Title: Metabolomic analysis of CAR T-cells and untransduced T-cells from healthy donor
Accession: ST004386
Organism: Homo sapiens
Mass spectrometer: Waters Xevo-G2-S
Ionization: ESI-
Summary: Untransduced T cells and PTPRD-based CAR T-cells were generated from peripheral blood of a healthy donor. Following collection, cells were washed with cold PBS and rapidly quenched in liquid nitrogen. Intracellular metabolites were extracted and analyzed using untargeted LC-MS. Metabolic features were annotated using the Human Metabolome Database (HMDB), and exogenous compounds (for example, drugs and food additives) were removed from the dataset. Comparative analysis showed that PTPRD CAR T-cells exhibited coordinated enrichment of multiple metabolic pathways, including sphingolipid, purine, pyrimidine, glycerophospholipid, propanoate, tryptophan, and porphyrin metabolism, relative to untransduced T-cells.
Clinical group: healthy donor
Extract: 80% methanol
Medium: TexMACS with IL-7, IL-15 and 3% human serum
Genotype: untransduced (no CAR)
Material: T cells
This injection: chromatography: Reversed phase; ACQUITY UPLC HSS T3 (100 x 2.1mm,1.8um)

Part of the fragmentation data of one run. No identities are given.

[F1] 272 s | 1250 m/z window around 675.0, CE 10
m/z,Abund
175.0,100
558.9,62
99.9,61
131.0,56
138.9,55
292.8,55
243.9,55
136.9,48
225.9,44
113.0,44
147.0,43
216.9,41
118.9,40
207.9,37

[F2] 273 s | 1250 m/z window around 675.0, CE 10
m/z,Abund
175.0,100
558.9,65
131.0,63
138.9,61
292.8,61
243.9,60
99.9,60
225.9,50
136.9,49
113.0,46
118.9,44
147.0,43
207.9,37
216.9,37

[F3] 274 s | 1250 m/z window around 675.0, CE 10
m/z,Abund
175.0,100
558.9,72
99.9,65
138.9,64
131.0,61
243.9,60
292.8,56
121.0,52
225.9,50
113.0,47
118.9,46
147.0,44
216.9,38
207.9,36

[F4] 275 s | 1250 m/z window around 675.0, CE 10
m/z,Abund
175.0,100
558.9,73
131.0,69
292.8,63
99.9,63
243.9,57
138.9,55
136.9,52
121.0,50
225.9,50
147.0,49
113.0,43
118.9,39
216.9,38

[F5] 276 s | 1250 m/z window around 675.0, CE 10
m/z,Abund
175.0,100
558.9,75
131.0,63
99.9,61
292.8,60
243.9,57
138.9,53
225.9,53
147.0,48
136.9,48
113.0,43
207.9,39
118.9,39
216.9,35

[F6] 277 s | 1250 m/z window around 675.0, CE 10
m/z,Abund
175.0,100
558.9,63
131.0,63
99.9,62
138.9,58
292.8,58
243.9,55
147.0,49
136.9,48
113.0,47
225.9,45
118.9,41
216.9,35
196.9,33

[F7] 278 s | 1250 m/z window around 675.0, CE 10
m/z,Abund
175.0,100
558.9,76
99.9,72
131.0,64
292.8,64
243.9,59
138.9,56
225.9,51
147.0,49
136.9,47
113.0,45
118.9,43
129.1,42
216.9,40

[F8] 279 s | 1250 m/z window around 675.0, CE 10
m/z,Abund
175.0,100
558.9,68
131.0,62
139.0,62
99.9,61
243.9,60
129.1,58
292.8,54
147.0,51
225.9,50
136.9,46
113.0,43
118.9,43
216.9,39

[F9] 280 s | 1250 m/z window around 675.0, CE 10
m/z,Abund
175.0,100
131.0,67
558.9,66
129.1,62
99.9,58
292.8,57
243.9,57
139.0,53
136.9,49
147.0,48
225.9,43
216.9,42
113.0,41
118.9,39

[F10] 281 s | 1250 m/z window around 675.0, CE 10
m/z,Abund
175.0,100
558.9,66
131.0,62
139.0,62
99.9,60
243.9,59
292.8,53
147.0,53
225.9,46
129.1,39
118.9,39
113.0,38
216.9,38
207.9,31

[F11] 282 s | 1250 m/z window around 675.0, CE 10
m/z,Abund
175.0,100
558.9,64
99.9,61
131.0,59
243.9,55
138.9,54
292.8,51
147.0,47
136.9,46
225.9,45
118.9,44
113.0,43
216.9,37
198.9,37

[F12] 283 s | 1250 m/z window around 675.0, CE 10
m/z,Abund
175.0,100
99.9,68
558.9,67
131.0,63
243.9,62
292.8,60
138.9,60
225.9,52
192.1,52
147.0,50
118.9,47
113.0,46
207.9,38
216.9,38

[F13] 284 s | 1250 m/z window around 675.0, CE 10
m/z,Abund
175.0,100
558.9,70
99.9,64
292.8,61
131.0,61
243.9,56
138.9,55
225.9,51
113.0,47
136.9,47
147.0,45
118.9,42
192.1,40
216.9,39

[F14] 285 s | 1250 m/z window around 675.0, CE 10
m/z,Abund
175.0,100
131.0,62
99.9,62
558.9,61
243.9,57
292.8,51
139.0,50
147.0,46
225.9,45
136.9,44
113.0,44
216.9,37
118.9,37
207.9,31

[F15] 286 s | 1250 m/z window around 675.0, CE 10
m/z,Abund
175.0,100
99.9,60
131.0,59
558.9,57
243.9,57
138.9,56
292.8,52
136.9,47
147.0,44
113.0,44
225.9,44
118.9,38
216.9,38
207.9,34

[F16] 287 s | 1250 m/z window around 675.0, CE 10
m/z,Abund
175.0,100
99.9,66
131.0,63
558.9,61
292.8,57
138.9,56
243.9,52
225.9,46
147.0,46
113.0,46
118.9,42
216.9,36
207.9,35
147.9,34

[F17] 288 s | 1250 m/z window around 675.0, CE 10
m/z,Abund
175.0,100
99.9,64
131.0,62
558.9,60
138.9,59
243.9,56
292.8,56
136.9,45
113.0,45
225.9,44
147.0,44
118.9,38
216.9,38
207.9,34

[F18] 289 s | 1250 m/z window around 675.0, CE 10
m/z,Abund
175.0,100
131.0,67
138.9,60
558.9,60
243.9,57
99.9,57
292.8,52
225.9,48
113.0,48
118.9,46
147.0,43
216.9,42
196.9,38
207.9,34

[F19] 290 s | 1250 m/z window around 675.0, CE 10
m/z,Abund
175.0,100
99.9,61
558.9,58
131.0,57
243.9,55
138.9,53
113.0,48
225.9,47
292.8,47
136.9,45
147.0,42
118.9,38
216.9,37
147.9,34

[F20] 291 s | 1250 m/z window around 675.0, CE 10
m/z,Abund
175.0,100
99.9,66
243.9,60
558.9,59
131.0,56
138.9,56
292.8,53
225.9,50
147.0,49
136.9,49
113.0,45
118.9,39
216.9,39
198.9,35

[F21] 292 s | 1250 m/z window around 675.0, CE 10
m/z,Abund
175.0,100
99.9,63
243.9,55
138.9,54
558.9,53
131.0,53
113.0,48
292.8,48
136.9,45
493.2,43
225.9,43
147.0,41
216.9,38
118.9,38

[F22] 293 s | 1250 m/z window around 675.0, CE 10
m/z,Abund
493.2,100
175.0,79
131.0,50
99.9,47
558.9,44
243.9,43
139.0,42
136.9,38
113.0,36
147.0,36
292.8,36
225.9,35
207.9,31
118.9,30

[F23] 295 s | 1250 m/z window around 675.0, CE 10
m/z,Abund
493.2,100
175.0,70
99.9,49
139.0,40
558.9,40
131.0,39
292.8,36
136.9,35
243.9,35
113.0,33
147.0,32
225.9,30
118.9,29
216.9,24

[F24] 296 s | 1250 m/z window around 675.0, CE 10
m/z,Abund
175.0,100
493.2,81
99.9,68
131.0,62
157.1,61
243.9,59
558.9,58
139.0,56
136.9,51
292.8,48
113.0,48
225.9,45
147.0,42
216.9,42

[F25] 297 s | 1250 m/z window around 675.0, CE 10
m/z,Abund
157.1,100
175.0,24
99.9,21
558.9,18
311.1,17
131.0,17
138.9,15
243.9,15
292.8,14
136.9,14
113.0,12
147.0,12
158.1,12
118.9,12

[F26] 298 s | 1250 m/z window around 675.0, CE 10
m/z,Abund
157.1,100
311.1,21
175.0,14
355.1,12
158.1,12
99.9,11
373.1,10
558.9,10
131.0,9
138.9,9
243.9,8
292.8,7
299.0,7
417.1,7

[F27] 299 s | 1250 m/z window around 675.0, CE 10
m/z,Abund
157.1,100
311.1,20
175.0,17
99.9,15
355.1,12
558.9,11
158.1,11
373.1,11
131.0,11
138.9,10
243.9,10
292.8,10
136.9,9
225.9,9

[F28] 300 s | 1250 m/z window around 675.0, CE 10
m/z,Abund
157.1,100
175.0,44
99.9,32
243.9,26
558.9,26
131.0,26
138.9,24
311.1,22
292.8,21
225.9,21
113.0,21
136.9,20
118.9,17
147.0,17

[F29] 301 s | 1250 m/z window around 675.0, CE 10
m/z,Abund
175.0,100
99.9,64
131.0,63
558.9,57
243.9,57
138.9,55
147.0,48
136.9,47
113.0,46
292.8,43
225.9,40
118.9,40
157.1,39
216.9,35

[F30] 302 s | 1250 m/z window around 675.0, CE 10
m/z,Abund
175.0,100
131.0,61
558.9,57
99.9,57
139.0,52
113.0,50
243.9,49
292.8,48
147.0,46
225.9,43
136.9,42
118.9,40
216.9,35
147.9,31

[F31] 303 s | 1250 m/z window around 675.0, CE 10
m/z,Abund
175.0,100
99.9,63
131.0,56
138.9,56
113.0,49
292.8,48
243.9,48
558.9,47
225.9,45
147.0,43
118.9,42
216.9,38
427.2,38
137.0,34

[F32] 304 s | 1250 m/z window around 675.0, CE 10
m/z,Abund
175.0,100
186.1,77
99.9,61
131.0,56
243.9,54
139.0,52
270.1,51
113.0,48
558.9,46
125.1,45
292.8,43
225.9,41
136.9,40
216.9,35

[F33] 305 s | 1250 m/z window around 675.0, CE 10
m/z,Abund
186.1,100
125.1,59
270.1,55
175.0,43
208.1,37
99.9,29
113.0,26
138.9,24
243.9,24
558.9,24
131.0,23
254.1,21
292.8,21
225.9,20

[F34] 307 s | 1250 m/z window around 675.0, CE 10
m/z,Abund
186.1,100
125.1,58
175.0,49
270.1,49
208.1,35
99.9,34
558.9,27
131.0,27
113.0,27
243.9,25
138.9,25
292.8,21
225.9,19
254.1,19

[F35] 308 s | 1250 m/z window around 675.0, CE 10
m/z,Abund
175.0,100
186.1,88
99.9,70
131.0,58
125.1,55
558.9,54
113.0,53
243.9,50
138.9,49
292.8,48
270.1,47
147.0,42
225.9,42
118.9,41

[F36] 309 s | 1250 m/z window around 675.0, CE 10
m/z,Abund
175.0,100
99.9,67
131.0,62
138.9,58
243.9,55
558.9,53
113.0,50
136.9,48
147.0,45
292.8,44
225.9,40
216.9,36
118.9,36
207.9,32

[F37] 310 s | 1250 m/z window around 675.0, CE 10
m/z,Abund
175.0,100
99.9,66
139.0,60
131.0,59
243.9,56
558.9,54
214.0,50
225.9,48
136.9,47
292.8,46
113.0,44
147.0,44
118.9,44
216.9,36

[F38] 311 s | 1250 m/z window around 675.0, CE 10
m/z,Abund
214.0,100
175.0,70
134.0,68
99.9,46
131.0,44
558.9,41
138.9,38
243.9,36
113.0,33
292.8,33
225.9,33
136.9,33
147.0,31
118.9,29

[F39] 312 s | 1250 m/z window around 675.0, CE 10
m/z,Abund
214.0,100
134.0,72
175.0,37
99.9,25
139.0,21
131.0,21
243.9,19
558.9,18
113.0,17
225.9,16
292.8,16
136.9,16
147.0,15
118.9,14

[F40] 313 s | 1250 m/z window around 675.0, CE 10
m/z,Abund
214.0,100
134.0,80
175.0,27
99.9,18
131.0,16
558.9,16
138.9,14
243.9,14
150.0,12
147.0,12
292.8,12
113.0,11
225.9,11
216.0,11

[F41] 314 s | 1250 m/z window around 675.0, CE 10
m/z,Abund
214.0,100
134.0,76
175.0,23
99.9,16
131.0,13
139.0,13
150.0,12
243.9,11
558.9,11
216.0,10
136.9,10
215.0,10
225.9,10
292.8,10

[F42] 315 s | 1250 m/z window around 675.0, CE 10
m/z,Abund
214.0,100
134.0,80
175.0,25
99.9,17
131.0,14
243.9,14
138.9,13
150.0,12
558.9,12
292.8,11
216.0,11
136.9,11
113.0,11
225.9,10

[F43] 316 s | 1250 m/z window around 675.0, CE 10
m/z,Abund
214.0,100
134.0,80
175.0,33
99.9,23
131.0,19
558.9,18
243.9,18
138.9,17
113.0,15
136.9,15
147.0,14
292.8,14
150.0,14
225.9,13

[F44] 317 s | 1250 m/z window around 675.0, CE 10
m/z,Abund
214.0,100
134.0,76
537.2,54
175.0,54
99.9,36
131.0,30
138.9,27
243.9,26
558.9,24
136.9,23
147.0,23
292.8,21
225.9,21
113.0,20

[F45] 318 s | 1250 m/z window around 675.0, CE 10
m/z,Abund
537.2,100
175.0,81
214.0,80
134.0,67
99.9,56
131.0,47
138.9,44
243.9,41
558.9,40
113.0,38
292.8,33
136.9,32
147.0,32
225.9,32

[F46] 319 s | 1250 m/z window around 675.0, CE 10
m/z,Abund
175.0,100
99.9,83
537.2,75
131.0,58
214.0,51
558.9,50
138.9,48
113.0,47
136.9,47
243.9,46
292.8,43
134.0,41
225.9,40
147.0,38

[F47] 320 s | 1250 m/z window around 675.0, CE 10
m/z,Abund
175.0,100
99.9,72
131.0,56
558.9,53
243.9,50
139.0,49
113.0,46
136.9,41
147.0,38
118.9,38
225.9,37
292.8,37
216.9,31
116.9,29

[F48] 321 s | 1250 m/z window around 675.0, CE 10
m/z,Abund
175.0,100
99.9,73
131.0,61
138.9,53
243.9,49
113.0,47
558.9,45
147.0,44
136.9,43
292.8,42
118.9,39
225.9,39
216.9,35
207.9,32

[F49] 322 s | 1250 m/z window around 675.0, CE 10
m/z,Abund
175.0,100
99.9,71
131.0,63
243.9,57
138.9,57
113.0,52
558.9,51
147.0,49
136.9,47
292.8,45
118.9,43
225.9,43
216.9,37
147.9,34

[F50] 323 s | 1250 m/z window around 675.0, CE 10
m/z,Abund
175.0,100
99.9,72
131.0,61
138.9,55
243.9,51
113.0,50
558.9,49
136.9,46
147.0,44
225.9,42
118.9,40
292.8,39
216.9,39
207.9,33

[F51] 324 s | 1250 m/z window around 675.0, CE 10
m/z,Abund
175.0,100
99.9,70
131.0,59
243.9,54
138.9,49
113.0,49
136.9,46
558.9,43
292.8,43
147.0,42
118.9,42
225.9,41
216.9,34
207.9,31

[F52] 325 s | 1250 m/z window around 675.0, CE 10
m/z,Abund
175.0,100
99.9,66
131.0,59
138.9,53
243.9,49
113.0,47
558.9,43
147.0,43
136.9,43
225.9,42
292.8,41
471.3,40
118.9,39
216.9,33

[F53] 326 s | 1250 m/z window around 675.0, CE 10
m/z,Abund
175.0,100
99.9,70
131.0,53
113.0,50
138.9,48
243.9,47
558.9,45
136.9,43
147.0,42
225.9,41
292.8,40
118.9,40
207.9,32
198.9,30

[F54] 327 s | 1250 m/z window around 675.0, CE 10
m/z,Abund
175.0,100
99.9,67
131.0,56
138.9,53
243.9,51
113.0,50
136.9,42
558.9,42
118.9,40
147.0,39
292.8,39
225.9,37
216.9,34
207.9,32

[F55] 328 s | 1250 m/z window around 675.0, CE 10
m/z,Abund
175.0,100
99.9,71
131.0,58
138.9,56
243.9,51
147.0,44
113.0,44
136.9,42
558.9,40
292.8,39
118.9,37
225.9,37
207.9,30
196.9,28

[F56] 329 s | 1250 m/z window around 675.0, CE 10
m/z,Abund
175.0,100
99.9,75
131.0,60
138.9,53
113.0,51
243.9,50
147.0,48
225.9,46
558.9,45
136.9,44
292.8,39
116.9,37
118.9,37
216.9,35

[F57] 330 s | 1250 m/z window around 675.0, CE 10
m/z,Abund
175.0,100
99.9,79
131.0,57
138.9,54
243.9,53
113.0,52
136.9,46
558.9,46
225.9,43
147.0,42
118.9,41
292.8,36
216.9,35
116.9,35

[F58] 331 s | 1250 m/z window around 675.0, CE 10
m/z,Abund
175.0,100
99.9,78
138.9,56
131.0,55
243.9,52
558.9,48
147.0,46
113.0,46
202.1,43
136.9,42
225.9,40
118.9,39
292.8,35
198.9,34

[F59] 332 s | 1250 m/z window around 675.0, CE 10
m/z,Abund
175.0,100
99.9,73
131.0,62
113.0,55
138.9,51
243.9,50
147.0,49
202.1,45
225.9,43
558.9,43
136.9,41
118.9,40
292.8,39
216.9,35

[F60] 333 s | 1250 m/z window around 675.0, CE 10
m/z,Abund
175.0,100
99.9,78
131.0,59
139.0,57
113.0,55
243.9,52
558.9,50
136.9,47
147.0,46
225.9,45
292.8,39
118.9,39
216.9,38
207.9,35

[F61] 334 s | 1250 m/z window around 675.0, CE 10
m/z,Abund
175.0,100
99.9,76
139.0,57
131.0,56
243.9,54
113.0,52
136.9,46
147.0,43
558.9,42
292.8,40
225.9,40
118.9,40
116.9,37
216.9,36

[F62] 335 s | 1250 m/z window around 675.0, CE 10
m/z,Abund
175.0,100
99.9,73
131.0,57
113.0,55
138.9,53
243.9,51
558.9,44
147.0,43
225.9,40
118.9,37
202.1,36
116.9,36
292.8,35
216.9,35

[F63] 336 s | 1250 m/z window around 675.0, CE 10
m/z,Abund
175.0,100
99.9,69
131.0,61
243.9,52
113.0,52
139.0,52
136.9,46
225.9,44
292.8,41
147.0,40
558.9,39
116.9,34
118.9,33
198.9,33

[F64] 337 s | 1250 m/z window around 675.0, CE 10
m/z,Abund
175.0,100
99.9,74
131.0,56
113.0,53
138.9,51
243.9,49
558.9,43
136.9,41
147.0,40
118.9,35
292.8,34
116.9,34
225.9,34
304.9,31

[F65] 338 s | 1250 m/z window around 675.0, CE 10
m/z,Abund
175.0,100
99.9,80
581.3,73
131.0,57
113.0,52
243.9,48
138.9,47
558.9,45
147.0,44
136.9,43
118.9,36
225.9,35
292.8,34
116.9,31

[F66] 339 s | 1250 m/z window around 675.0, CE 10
m/z,Abund
581.3,100
175.0,93
99.9,74
131.0,56
113.0,51
138.9,46
243.9,41
136.9,41
558.9,40
225.9,39
147.0,37
118.9,33
216.9,33
116.9,31

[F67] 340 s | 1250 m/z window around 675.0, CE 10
m/z,Abund
175.0,100
581.3,83
99.9,76
131.0,59
138.9,54
113.0,52
136.9,48
243.9,47
558.9,41
225.9,41
147.0,41
116.9,34
216.9,34
118.9,34

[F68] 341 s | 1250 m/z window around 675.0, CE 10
m/z,Abund
175.0,100
99.9,72
131.0,54
138.9,51
243.9,49
113.0,45
136.9,40
581.3,39
225.9,39
147.0,39
118.9,38
558.9,37
216.9,33
116.9,33

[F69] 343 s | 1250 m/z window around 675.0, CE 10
m/z,Abund
175.0,100
99.9,72
131.0,55
139.0,50
243.9,48
113.0,47
136.9,43
147.0,41
558.9,40
225.9,37
118.9,35
292.8,33
216.9,32
116.9,29

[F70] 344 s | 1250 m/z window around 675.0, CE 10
m/z,Abund
175.0,100
99.9,74
131.0,61
138.9,54
113.0,52
243.9,46
147.0,44
558.9,42
225.9,39
136.9,39
216.9,37
292.8,36
116.9,33
118.9,33

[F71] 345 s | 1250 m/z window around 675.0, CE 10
m/z,Abund
175.0,100
99.9,69
131.0,57
113.0,51
138.9,49
243.9,45
147.0,45
136.9,43
558.9,39
225.9,38
515.3,35
216.9,34
118.9,34
292.8,33

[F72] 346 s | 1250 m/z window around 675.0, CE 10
m/z,Abund
175.0,100
99.9,74
131.0,58
139.0,50
113.0,50
243.9,47
147.0,42
136.9,40
558.9,39
225.9,38
118.9,35
292.8,33
216.9,32
116.9,28

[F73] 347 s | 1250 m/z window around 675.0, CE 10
m/z,Abund
175.0,100
99.9,72
131.0,59
138.9,50
113.0,48
147.0,46
243.9,44
136.9,41
118.9,37
225.9,37
558.9,35
116.9,33
216.9,32
292.8,31

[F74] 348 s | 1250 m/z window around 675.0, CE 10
m/z,Abund
175.0,100
99.9,72
138.9,58
131.0,57
113.0,56
243.9,45
147.0,45
136.9,42
225.9,40
558.9,38
118.9,38
216.9,36
116.9,33
292.8,32

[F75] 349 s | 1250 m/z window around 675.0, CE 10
m/z,Abund
175.0,100
99.9,84
131.0,66
113.0,49
139.0,48
243.9,47
558.9,45
136.9,44
225.9,42
147.0,41
118.9,39
292.8,35
116.9,34
216.9,34

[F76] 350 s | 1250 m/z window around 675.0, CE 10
m/z,Abund
175.0,100
99.9,76
245.1,67
131.0,60
203.1,50
113.0,50
138.9,46
243.9,46
225.9,41
147.0,41
136.9,40
216.9,38
118.9,36
558.9,35

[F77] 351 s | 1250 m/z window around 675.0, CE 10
m/z,Abund
245.1,100
203.1,63
116.1,35
329.1,33
313.1,24
267.1,21
142.1,20
175.0,18
99.9,17
246.1,16
513.2,12
113.0,10
139.0,10
131.0,10

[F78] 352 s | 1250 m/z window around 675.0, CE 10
m/z,Abund
245.1,100
203.1,61
116.1,31
329.1,26
513.2,24
313.1,22
267.1,19
246.1,17
142.1,15
529.2,9
74.0,9
201.1,8
99.9,8
204.1,8

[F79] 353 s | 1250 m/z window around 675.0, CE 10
m/z,Abund
245.1,100
203.1,58
116.1,30
329.1,26
313.1,21
513.2,20
267.1,18
246.1,16
142.1,15
175.0,9
99.9,9
74.0,9
204.1,8
201.1,8

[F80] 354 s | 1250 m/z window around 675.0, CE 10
m/z,Abund
245.1,100
203.1,64
329.1,31
116.1,30
175.0,23
313.1,23
99.9,21
267.1,20
246.1,16
142.1,15
131.0,13
113.0,13
243.9,13
139.0,12

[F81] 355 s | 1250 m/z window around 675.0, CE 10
m/z,Abund
245.1,100
175.0,80
203.1,67
99.9,63
131.0,49
139.0,45
113.0,41
147.0,37
329.1,36
558.9,32
243.9,32
116.9,30
225.9,30
116.1,29

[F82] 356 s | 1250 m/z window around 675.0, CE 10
m/z,Abund
175.0,100
99.9,80
131.0,58
113.0,52
139.0,49
245.1,41
243.9,40
147.0,39
136.9,36
225.9,35
558.9,34
118.9,33
216.9,33
116.9,32

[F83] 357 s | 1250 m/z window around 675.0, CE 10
m/z,Abund
175.0,100
99.9,80
131.0,56
113.0,52
138.9,48
243.9,46
147.0,43
136.9,38
118.9,37
558.9,33
225.9,33
116.9,31
216.9,31
147.9,29

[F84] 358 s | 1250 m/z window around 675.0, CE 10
m/z,Abund
175.0,100
99.9,77
113.0,56
131.0,56
139.0,46
243.9,45
147.0,42
136.9,41
118.9,37
116.9,36
558.9,36
225.9,34
292.8,32
216.9,31

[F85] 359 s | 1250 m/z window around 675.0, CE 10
m/z,Abund
175.0,100
99.9,85
625.3,69
131.0,59
138.9,55
113.0,53
147.0,46
243.9,45
136.9,44
118.9,40
225.9,39
116.9,38
558.9,37
216.9,34

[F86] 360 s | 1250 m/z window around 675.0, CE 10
m/z,Abund
175.0,100
625.3,95
99.9,83
131.0,55
113.0,53
138.9,51
136.9,44
147.0,44
243.9,42
116.9,39
225.9,36
558.9,35
118.9,34
292.8,33

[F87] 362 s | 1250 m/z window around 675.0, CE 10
m/z,Abund
175.0,100
99.9,80
131.0,60
113.0,56
139.0,50
243.9,46
147.0,42
116.9,39
136.9,39
558.9,39
225.9,36
118.9,35
216.9,34
625.3,32

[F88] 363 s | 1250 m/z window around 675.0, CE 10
m/z,Abund
175.0,100
99.9,78
131.0,58
113.0,53
139.0,50
243.9,44
147.0,42
136.9,38
118.9,33
216.9,32
558.9,32
225.9,32
116.9,31
304.9,30

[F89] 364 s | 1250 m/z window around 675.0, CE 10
m/z,Abund
175.0,100
99.9,76
113.0,53
131.0,52
138.9,48
243.9,42
147.0,42
136.9,42
225.9,37
118.9,35
558.9,32
216.9,32
292.8,32
116.9,31

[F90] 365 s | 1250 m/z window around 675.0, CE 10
m/z,Abund
175.0,100
99.9,87
113.0,60
131.0,58
147.0,52
138.9,51
136.9,46
243.9,46
118.9,39
116.9,38
225.9,35
558.9,35
216.9,34
292.8,31

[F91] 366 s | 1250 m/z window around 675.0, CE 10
m/z,Abund
175.0,100
99.9,80
131.0,61
139.0,51
113.0,49
147.0,43
243.9,39
136.9,38
225.9,38
118.9,36
116.9,33
216.9,33
558.9,31
304.9,27
